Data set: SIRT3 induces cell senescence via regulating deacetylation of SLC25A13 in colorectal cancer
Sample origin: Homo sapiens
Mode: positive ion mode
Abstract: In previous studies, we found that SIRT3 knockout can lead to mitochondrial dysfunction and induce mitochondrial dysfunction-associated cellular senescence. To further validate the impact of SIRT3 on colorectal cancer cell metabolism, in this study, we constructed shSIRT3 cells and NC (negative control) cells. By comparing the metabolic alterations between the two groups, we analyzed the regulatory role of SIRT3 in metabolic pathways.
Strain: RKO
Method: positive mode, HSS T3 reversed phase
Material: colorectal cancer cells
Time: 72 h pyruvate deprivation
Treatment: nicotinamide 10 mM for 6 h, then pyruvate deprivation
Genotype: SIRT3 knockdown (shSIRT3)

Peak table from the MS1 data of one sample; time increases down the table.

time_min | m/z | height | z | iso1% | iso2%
3.92 | 137.0591 | 1.0e6 | - | - | -
3.92 | 183.0772 | 6.2e5 | - | - | -
3.92 | 109.0647 | 5.3e5 | - | - | -
3.93 | 107.0490 | 1.9e6 | 1 | 12 | -
3.93 | 363.1530 | 1.1e6 | - | - | -
3.93 | 426.1483 | 1.0e6 | 1 | 26 | -
3.94 | 182.0903 | 8.9e5 | - | - | -
3.94 | 204.0621 | 7.6e5 | - | - | -
3.94 | 313.1378 | 4.4e5 | - | - | -
3.94 | 150.0577 | 3.6e5 | - | - | -
3.94 | 302.0967 | 3.6e5 | - | - | -
3.94 | 182.1596 | 3.2e5 | - | - | -
3.96 | 132.0650 | 5.1e6 | 1 | 6 | -
3.96 | 154.0466 | 6.7e5 | - | - | -
3.96 | 105.0698 | 5.6e5 | - | - | -
3.96 | 225.1303 | 5.1e5 | - | - | -
3.96 | 208.0629 | 4.1e5 | - | - | -
3.96 | 125.0706 | 3.7e5 | - | - | -
3.97 | 87.0806 | 2.7e6 | - | - | -
3.97 | 291.1171 | 3.9e5 | - | - | -
3.99 | 344.1086 | 1.8e6 | - | - | -
4.02 | 259.1024 | 2.0e6 | - | - | -
4.02 | 255.0796 | 8.0e5 | 2 | 20 | -
4.02 | 176.0910 | 5.2e5 | - | - | -
4.03 | 88.0759 | 2.0e6 | - | - | -
4.05 | 248.1480 | 4.0e5 | - | - | -
4.06 | 397.0825 | 7.2e5 | - | - | -
4.06 | 509.1525 | 3.5e5 | - | - | -
4.08 | 95.0856 | 1.4e6 | - | - | -
4.08 | 204.1221 | 3.2e5 | - | - | -
4.08 | 169.0488 | 3.1e5 | - | - | -
4.09 | 117.0544 | 1.1e6 | - | - | -
4.09 | 141.0540 | 4.7e5 | - | - | -
4.14 | 118.0860 | 3.5e6 | - | - | -
4.14 | 112.0391 | 8.7e5 | - | - | -
4.15 | 424.0996 | 4.0e6 | 1 | 19 | -
4.15 | 205.0632 | 3.6e6 | 1 | 8 | 4
4.15 | 99.0441 | 2.4e6 | - | - | -
4.15 | 140.0699 | 7.5e5 | - | - | -
4.15 | 154.0492 | 4.0e5 | - | - | -
4.17 | 100.0757 | 1.5e6 | - | - | -
4.17 | 213.1223 | 8.3e5 | - | - | -
4.17 | 221.0580 | 7.0e5 | - | - | -
4.17 | 147.0645 | 4.4e5 | - | - | -
4.17 | 87.0636 | 3.3e5 | - | - | -
4.20 | 290.1330 | 3.7e5 | - | - | -
4.20 | 164.0335 | 3.3e5 | - | - | -
4.21 | 264.1428 | 9.8e5 | - | - | -
4.21 | 113.0303 | 4.7e5 | - | - | -
4.21 | 169.0851 | 3.1e5 | - | - | -
4.24 | 108.0443 | 1.3e6 | - | - | -
4.26 | 118.0860 | 3.5e6 | - | - | -
4.27 | 140.0699 | 6.7e5 | - | - | -
4.32 | 131.0698 | 6.8e5 | - | - | -
4.32 | 329.0274 | 4.7e5 | - | - | -
4.33 | 137.0452 | 5.4e6 | - | - | -
4.34 | 124.0389 | 2.1e6 | - | - | -
4.34 | 113.0306 | 8.2e5 | - | - | -
4.34 | 278.5710 | 6.4e5 | - | - | -
4.36 | 136.0612 | 2.0e6 | - | - | -
4.36 | 140.0699 | 7.4e5 | - | - | -
4.36 | 169.0964 | 6.5e5 | - | - | -
4.37 | 113.0595 | 1.1e6 | - | - | -
4.37 | 113.0303 | 7.6e5 | - | - | -
4.39 | 364.1153 | 1.2e6 | 1 | 16 | -
4.40 | 159.0270 | 4.0e5 | - | - | -
4.40 | 334.0075 | 3.4e5 | - | - | -
4.42 | 176.0368 | 3.7e6 | 1 | 9 | -
4.42 | 215.1379 | 5.9e5 | - | - | -
4.43 | 96.0081 | 2.5e6 | - | - | -
4.43 | 372.5430 | 7.9e5 | - | - | -
4.43 | 101.0345 | 4.2e5 | - | - | -
4.43 | 143.0809 | 4.0e5 | - | - | -
4.43 | 239.1477 | 3.9e5 | - | - | -
4.43 | 380.1101 | 3.7e5 | - | - | -
4.45 | 281.0786 | 6.1e5 | - | - | -
4.45 | 323.0889 | 3.1e5 | - | - | -
4.45 | 140.0336 | 3.1e5 | - | - | -
4.46 | 85.0286 | 3.4e6 | - | - | -
4.46 | 156.1376 | 4.4e5 | - | - | -
4.46 | 905.0643 | 3.3e5 | - | - | -
4.48 | 424.0996 | 3.7e6 | - | - | -
4.49 | 103.0389 | 3.0e6 | - | - | -
4.49 | 86.0603 | 2.9e6 | - | - | -
4.49 | 133.0490 | 1.7e6 | - | - | -
4.49 | 144.0366 | 3.1e5 | - | - | -
4.51 | 102.0549 | 3.2e6 | - | - | -
4.51 | 87.0443 | 2.2e6 | - | - | -
4.51 | 283.0312 | 1.6e6 | - | - | -
4.51 | 114.0314 | 1.3e6 | - | - | -
4.51 | 264.0489 | 8.4e5 | - | - | -
4.52 | 288.2014 | 5.8e5 | - | - | -
4.52 | 348.9954 | 3.4e5 | - | - | -
4.54 | 542.0550 | 4.5e6 | 1 | 26 | 8
4.54 | 96.0081 | 3.3e6 | 1 | 6 | -
4.54 | 511.1259 | 2.3e6 | 1 | 23 | -
4.54 | 345.0004 | 1.3e6 | 1 | 15 | 54
4.54 | 95.0241 | 1.0e6 | - | - | -
4.54 | 578.0312 | 9.4e5 | 1 | 47 | 29
4.54 | 260.1591 | 6.7e5 | - | - | -
4.54 | 508.1172 | 6.2e5 | 2 | 55 | -
4.54 | 516.1034 | 5.3e5 | - | - | -
4.54 | 786.1226 | 4.7e5 | 1 | 75 | -
4.54 | 246.0727 | 4.6e5 | - | - | -
4.54 | 545.0628 | 4.4e5 | - | - | -
4.54 | 339.1034 | 3.7e5 | - | - | -
4.54 | 187.0956 | 3.5e5 | - | - | -
4.55 | 343.9919 | 4.8e6 | - | - | -
4.55 | 97.0285 | 2.0e6 | - | - | -
4.55 | 113.0303 | 1.3e6 | - | - | -
4.55 | 386.0829 | 7.0e5 | 2 | 47 | -
4.55 | 429.1158 | 4.9e5 | - | - | -
4.55 | 112.9960 | 4.7e5 | - | - | -
4.55 | 341.9966 | 4.6e5 | - | - | -
4.55 | 540.0597 | 4.4e5 | - | - | -
4.55 | 166.0855 | 3.6e5 | - | - | -
4.58 | 344.1321 | 6.2e5 | - | - | -
4.60 | 241.1534 | 5.2e5 | - | - | -
4.61 | 427.3759 | 5.5e5 | - | - | -
4.66 | 338.0998 | 2.7e6 | - | - | -
4.66 | 163.0593 | 5.4e5 | - | - | -
4.67 | 123.0801 | 3.5e5 | - | - | -
4.68 | 140.0699 | 7.4e5 | - | - | -
4.68 | 413.0853 | 3.4e5 | - | - | -
4.71 | 233.1484 | 3.2e5 | - | - | -
4.73 | 102.0549 | 3.5e6 | - | - | -
4.73 | 102.9702 | 9.1e5 | - | - | -
4.74 | 155.0695 | 4.2e5 | - | - | -
4.77 | 87.0806 | 3.0e6 | - | - | -
4.77 | 240.1079 | 9.3e5 | - | - | -
4.77 | 348.0685 | 3.2e5 | - | - | -
4.79 | 205.9862 | 3.4e5 | - | - | -
4.80 | 108.9581 | 8.8e5 | - | - | -
4.85 | 116.9716 | 1.3e6 | - | - | -
4.85 | 97.0077 | 3.2e5 | - | - | -
4.91 | 167.0556 | 3.0e5 | - | - | -
4.92 | 331.1357 | 8.2e5 | - | - | -
4.92 | 167.0690 | 7.8e5 | - | - | -
4.92 | 88.0233 | 3.3e5 | - | - | -
4.94 | 211.1288 | 4.1e5 | - | - | -
4.95 | 188.0534 | 8.0e5 | - | - | -
4.95 | 166.0647 | 3.0e5 | - | - | -
4.97 | 102.0913 | 4.8e6 | - | - | -
4.97 | 90.9478 | 3.5e6 | - | - | -
4.97 | 174.0753 | 3.7e5 | - | - | -
4.97 | 237.2201 | 3.1e5 | - | - | -
5.07 | 437.1314 | 1.1e6 | 1 | 19 | -
5.07 | 192.0858 | 1.1e6 | - | - | -
5.10 | 153.9552 | 2.3e6 | - | - | -
5.10 | 84.9599 | 7.5e5 | - | - | -
5.10 | 164.0559 | 4.9e5 | - | - | -
5.10 | 163.9642 | 3.4e5 | - | - | -
5.12 | 126.0658 | 6.6e5 | - | - | -
5.13 | 181.9499 | 9.9e5 | - | - | -
5.15 | 125.9606 | 2.0e6 | - | - | -
5.16 | 321.0931 | 7.1e5 | - | - | -
5.20 | 258.0530 | 4.3e5 | - | - | -
5.25 | 135.9448 | 3.8e6 | - | - | -
5.25 | 120.9805 | 4.3e5 | - | - | -
5.28 | 88.0233 | 3.9e5 | - | - | -
5.33 | 314.1216 | 1.0e6 | - | - | -
5.38 | 108.0443 | 1.3e6 | - | - | -
5.40 | 157.0852 | 3.9e5 | - | - | -
5.41 | 128.0531 | 9.4e5 | - | - | -
5.41 | 243.9765 | 4.5e5 | - | - | -
5.46 | 190.1065 | 3.9e5 | - | - | -
5.46 | 221.0910 | 3.1e5 | - | - | -
5.49 | 202.0700 | 3.9e5 | - | - | -
5.52 | 141.9580 | 3.3e6 | - | - | -
5.52 | 90.5260 | 7.3e5 | - | - | -
5.52 | 195.0643 | 6.6e5 | - | - | -
5.52 | 238.0922 | 5.6e5 | - | - | -
5.53 | 220.0805 | 8.5e5 | - | - | -
5.58 | 276.1427 | 7.7e5 | - | - | -
5.58 | 115.0751 | 6.2e5 | - | - | -
5.59 | 294.1530 | 2.8e6 | - | - | -
5.61 | 307.1003 | 3.9e5 | - | - | -
5.62 | 128.9503 | 2.3e6 | - | - | -
5.62 | 101.0597 | 1.9e6 | - | - | -
5.65 | 113.9635 | 2.8e6 | - | - | -
5.70 | 271.2253 | 4.6e5 | - | - | -
5.70 | 295.1564 | 4.0e5 | - | - | -
5.71 | 333.0616 | 2.1e6 | 2 | 28 | -
5.71 | 359.0153 | 6.7e5 | - | - | -
5.77 | 664.1127 | 1.9e6 | 1 | 24 | -
5.79 | 162.0576 | 3.8e5 | - | - | -
5.80 | 90.9478 | 3.7e6 | - | - | -
5.80 | 115.0387 | 2.0e6 | - | - | -
5.85 | 115.0750 | 5.9e5 | - | - | -
5.86 | 349.0523 | 4.8e5 | - | - | -
5.86 | 542.0655 | 3.4e5 | - | - | -
5.86 | 665.0901 | 3.2e5 | - | - | -
5.89 | 102.0549 | 3.1e6 | - | - | -
5.89 | 137.0451 | 1.9e6 | - | - | -
5.89 | 351.5256 | 5.3e5 | - | - | -
5.92 | 204.1221 | 8.9e5 | - | - | -
5.94 | 445.1176 | 4.5e5 | - | - | -
5.94 | 153.0903 | 4.2e5 | - | - | -
5.97 | 216.0856 | 6.7e5 | - | - | -
6.00 | 203.1381 | 4.4e5 | - | - | -
6.00 | 307.6013 | 4.3e5 | - | - | -
6.01 | 306.9120 | 3.7e5 | - | - | -
6.03 | 141.9579 | 3.8e6 | 1 | 6 | -
6.03 | 90.9478 | 3.6e6 | - | - | -
6.03 | 312.0439 | 3.7e5 | - | - | -
6.03 | 702.0427 | 3.6e5 | - | - | -
6.04 | 333.5370 | 2.8e6 | - | - | -
6.04 | 334.0407 | 1.9e6 | - | - | -
6.04 | 136.9526 | 1.5e6 | - | - | -
6.04 | 118.9423 | 1.4e6 | - | - | -
6.04 | 635.1374 | 7.1e5 | 1 | 17 | -
6.04 | 307.1106 | 6.0e5 | - | - | -
6.04 | 166.0491 | 4.0e5 | - | - | -
6.04 | 336.0387 | 3.4e5 | - | - | -
6.06 | 159.9684 | 2.9e6 | - | - | -
6.06 | 307.0671 | 2.2e6 | - | - | -
6.06 | 299.0700 | 5.2e5 | - | - | -
6.06 | 307.0475 | 4.5e5 | - | - | -
6.06 | 162.0211 | 4.0e5 | - | - | -
6.06 | 192.9784 | 3.5e5 | - | - | -
6.06 | 331.5399 | 3.1e5 | - | - | -
6.07 | 101.0962 | 3.7e6 | - | - | -
6.07 | 307.1003 | 2.8e6 | 2 | 23 | -
6.07 | 311.5421 | 1.7e6 | - | - | -
6.07 | 666.0664 | 1.4e6 | 1 | 51 | 17
6.07 | 307.0578 | 1.1e6 | - | - | -
6.07 | 339.0543 | 8.0e5 | - | - | -
6.07 | 306.9080 | 7.7e5 | 2 | 23 | -
6.07 | 307.2598 | 5.7e5 | - | - | -
6.07 | 242.5604 | 4.8e5 | - | - | -
6.07 | 261.1432 | 4.0e5 | - | - | -
6.07 | 147.0646 | 3.2e5 | - | - | -
6.09 | 639.6116 | 1.4e6 | 2 | 50 | -
6.09 | 269.5653 | 7.2e5 | - | - | -
6.09 | 538.1243 | 5.4e5 | - | - | -
6.09 | 355.0721 | 5.3e5 | - | - | -
6.09 | 307.5642 | 4.7e5 | - | - | -
6.10 | 484.1141 | 3.1e6 | 1 | 21 | 9
6.10 | 275.5656 | 1.8e6 | 2 | 32 | -
6.10 | 124.0389 | 1.5e6 | - | - | -
6.10 | 76.7697 | 7.8e5 | - | - | -
6.10 | 568.1343 | 4.1e5 | - | - | -
6.10 | 177.0318 | 3.8e5 | - | - | -
6.12 | 264.1427 | 4.7e6 | 1 | 11 | -
6.12 | 298.5684 | 1.5e6 | - | - | -
6.12 | 246.1322 | 1.2e6 | - | - | -
6.12 | 326.0549 | 9.0e5 | - | - | -
6.12 | 335.0407 | 8.8e5 | - | - | -
6.12 | 613.1776 | 7.6e5 | - | - | -
6.12 | 334.5415 | 5.3e5 | - | - | -
6.12 | 381.0873 | 3.3e5 | - | - | -
6.12 | 193.1075 | 3.2e5 | - | - | -
6.13 | 311.1220 | 3.4e5 | - | - | -
6.16 | 107.0490 | 1.7e6 | - | - | -
6.16 | 315.0789 | 3.3e5 | - | - | -
6.18 | 364.0629 | 7.2e5 | - | - | -
6.18 | 79.0182 | 5.4e5 | - | - | -
6.18 | 84.0783 | 3.7e5 | - | - | -
6.18 | 287.2200 | 3.3e5 | - | - | -
6.21 | 298.1128 | 1.1e6 | - | - | -
6.24 | 100.1120 | 3.8e5 | - | - | -
6.33 | 140.0699 | 6.9e5 | - | - | -
6.33 | 191.9706 | 4.6e5 | - | - | -
6.33 | 155.0695 | 4.0e5 | - | - | -
6.33 | 256.2621 | 3.9e5 | - | - | -
6.34 | 172.0959 | 5.8e5 | - | - | -
6.39 | 88.0232 | 3.2e5 | - | - | -
6.42 | 102.0913 | 4.9e6 | - | - | -
6.42 | 121.1220 | 1.6e6 | - | - | -
6.42 | 98.0965 | 1.4e6 | - | - | -
6.42 | 116.1148 | 1.1e6 | - | - | -
6.42 | 117.0907 | 1.1e6 | - | - | -
6.42 | 103.1117 | 4.8e5 | - | - | -
6.43 | 154.0855 | 5.1e5 | - | - | -
6.51 | 113.0343 | 5.2e6 | - | - | -
6.52 | 143.0696 | 5.1e5 | - | - | -
6.52 | 307.0671 | 3.2e5 | - | - | -
6.58 | 115.0387 | 4.2e6 | - | - | -
6.61 | 391.2820 | 4.8e5 | - | - | -
6.61 | 88.9525 | 3.2e5 | - | - | -
6.63 | 185.0912 | 3.4e5 | - | - | -
6.73 | 90.9478 | 4.0e6 | - | - | -
6.74 | 82.0735 | 6.1e5 | - | - | -
6.78 | 141.9579 | 4.5e6 | 1 | 4 | -
6.78 | 200.9713 | 9.2e5 | - | - | -
6.78 | 223.9873 | 6.1e5 | - | - | -
6.79 | 113.9635 | 3.3e6 | - | - | -
6.79 | 128.9503 | 2.9e6 | - | - | -
6.79 | 182.9843 | 2.2e6 | - | - | -
6.79 | 97.0285 | 1.4e6 | - | - | -
6.79 | 131.9737 | 7.3e5 | - | - | -
6.81 | 151.0607 | 1.8e6 | 1 | 16 | -
6.81 | 164.0334 | 3.5e5 | - | - | -
6.81 | 139.9626 | 3.4e5 | - | - | -
6.82 | 153.0532 | 8.4e5 | - | - | -
6.83 | 90.0632 | 1.3e6 | - | - | -
6.83 | 76.0478 | 1.0e6 | - | - | -
6.83 | 541.1972 | 5.0e5 | - | - | -
6.83 | 153.0400 | 4.3e5 | - | - | -
6.85 | 88.0233 | 3.1e5 | - | - | -
6.88 | 141.9580 | 4.4e6 | - | - | -
6.88 | 107.9503 | 2.3e6 | - | - | -
6.90 | 119.0852 | 7.3e5 | - | - | -
6.90 | 139.0747 | 4.2e5 | - | - | -
6.91 | 258.1071 | 2.0e6 | - | - | -
6.91 | 83.0858 | 1.0e6 | - | - | -
6.91 | 211.2046 | 3.9e5 | - | - | -
6.91 | 162.0753 | 3.6e5 | - | - | -
6.92 | 112.0503 | 2.9e6 | 1 | 6 | -
6.95 | 269.2096 | 3.9e5 | - | - | -
6.98 | 161.9688 | 7.3e5 | - | - | -
7.06 | 201.0646 | 1.5e6 | - | - | -
7.06 | 102.0994 | 4.7e5 | - | - | -
7.06 | 170.0916 | 4.0e5 | - | - | -
7.07 | 87.0443 | 1.9e6 | - | - | -
7.07 | 194.0651 | 9.3e5 | 2 | 21 | -
7.09 | 371.0992 | 8.4e5 | - | - | -
7.09 | 284.0799 | 7.6e5 | - | - | -
7.09 | 401.1216 | 4.7e5 | - | - | -
7.10 | 115.0750 | 5.9e5 | - | - | -
7.10 | 198.0864 | 4.4e5 | - | - | -
7.10 | 171.0620 | 3.8e5 | - | - | -
7.10 | 184.5540 | 3.7e5 | - | - | -
7.12 | 192.0593 | 4.1e5 | - | - | -
7.12 | 88.0218 | 3.6e5 | - | - | -
7.12 | 203.1381 | 3.2e5 | - | - | -
7.13 | 100.0838 | 9.1e5 | - | - | -
7.13 | 261.1430 | 3.6e5 | - | - | -
7.15 | 115.0387 | 2.2e6 | - | - | -
7.16 | 189.1225 | 4.8e5 | - | - | -
7.18 | 199.1683 | 1.6e6 | - | - | -
7.18 | 359.1049 | 4.4e5 | 2 | 33 | -
7.19 | 111.1167 | 1.2e6 | - | - | -
7.22 | 107.0854 | 1.3e6 | - | - | -
7.26 | 81.0338 | 6.6e5 | - | - | -
7.28 | 118.9671 | 6.5e5 | - | - | -
7.30 | 114.9560 | 4.9e5 | - | - | -
7.31 | 188.1272 | 5.0e5 | - | - | -
7.34 | 151.0608 | 4.0e6 | 1 | 7 | -
7.34 | 251.0625 | 1.1e6 | - | - | -
7.34 | 369.3495 | 5.0e5 | - | - | -
7.37 | 239.1014 | 5.2e5 | - | - | -
7.38 | 104.1069 | 2.9e6 | 1 | 7 | -
7.40 | 204.1221 | 6.2e5 | - | - | -
7.42 | 278.0856 | 1.2e6 | - | - | -
7.44 | 137.0703 | 7.1e5 | - | - | -
7.46 | 244.0803 | 3.1e6 | 1 | 12 | -
7.46 | 137.1319 | 3.1e6 | - | - | -
7.46 | 265.1104 | 7.4e5 | - | - | -
7.46 | 198.0752 | 4.1e5 | - | - | -
7.49 | 186.9801 | 1.2e6 | - | - | -
7.52 | 177.9914 | 7.2e5 | - | - | -
7.52 | 196.0019 | 5.9e5 | - | - | -
7.52 | 331.2825 | 4.0e5 | - | - | -
7.53 | 118.0860 | 2.9e6 | - | - | -
7.53 | 147.0757 | 3.8e5 | - | - | -
7.55 | 148.0597 | 1.5e6 | - | - | -
7.55 | 220.0382 | 3.9e5 | - | - | -
7.58 | 171.9921 | 5.7e5 | - | - | -
7.58 | 219.1732 | 4.0e5 | - | - | -
7.58 | 227.1993 | 3.6e5 | - | - | -
7.59 | 85.0650 | 1.8e6 | - | - | -
7.59 | 84.0838 | 3.5e5 | - | - | -
7.61 | 87.0806 | 3.6e6 | - | - | -
7.61 | 98.9842 | 2.8e6 | - | - | -
7.61 | 185.9839 | 5.4e5 | - | - | -
7.63 | 132.0762 | 2.5e6 | - | - | -
7.63 | 223.0625 | 1.6e6 | - | - | -
7.63 | 91.0391 | 8.9e5 | - | - | -
7.64 | 297.0808 | 5.4e5 | - | - | -
7.65 | 115.0750 | 5.2e5 | - | - | -
7.67 | 148.9763 | 1.9e6 | - | - | -
7.67 | 89.9400 | 7.6e5 | - | - | -
7.68 | 143.9583 | 6.7e5 | - | - | -
7.68 | 140.9610 | 3.8e5 | - | - | -
7.70 | 138.1352 | 4.0e5 | - | - | -
7.71 | 97.1012 | 9.9e5 | - | - | -
7.71 | 160.1073 | 9.8e5 | - | - | -
7.71 | 143.0809 | 3.9e5 | - | - | -
7.71 | 257.2461 | 3.8e5 | - | - | -
7.73 | 107.0490 | 2.1e6 | - | - | -
7.73 | 103.0753 | 1.8e6 | - | - | -
7.73 | 79.0545 | 1.5e6 | - | - | -
7.73 | 175.9758 | 6.9e5 | - | - | -
7.74 | 101.0597 | 1.8e6 | - | - | -
7.74 | 130.9659 | 1.5e6 | - | - | -
7.74 | 160.0749 | 8.4e5 | - | - | -
7.74 | 148.0386 | 5.9e5 | - | - | -
7.74 | 135.0799 | 5.6e5 | - | - | -
7.79 | 85.0844 | 3.6e6 | - | - | -
7.79 | 115.0751 | 5.9e5 | - | - | -
7.82 | 142.0968 | 6.2e5 | - | - | -
7.82 | 156.9653 | 4.9e5 | - | - | -
7.82 | 186.9917 | 3.1e5 | - | - | -
7.83 | 176.9711 | 1.7e6 | - | - | -
7.83 | 177.1014 | 3.2e5 | - | - | -
7.86 | 201.0073 | 3.1e6 | - | - | -
7.86 | 116.9716 | 1.7e6 | - | - | -
7.86 | 114.0731 | 1.6e6 | - | - | -
7.86 | 146.9606 | 1.3e6 | - | - | -
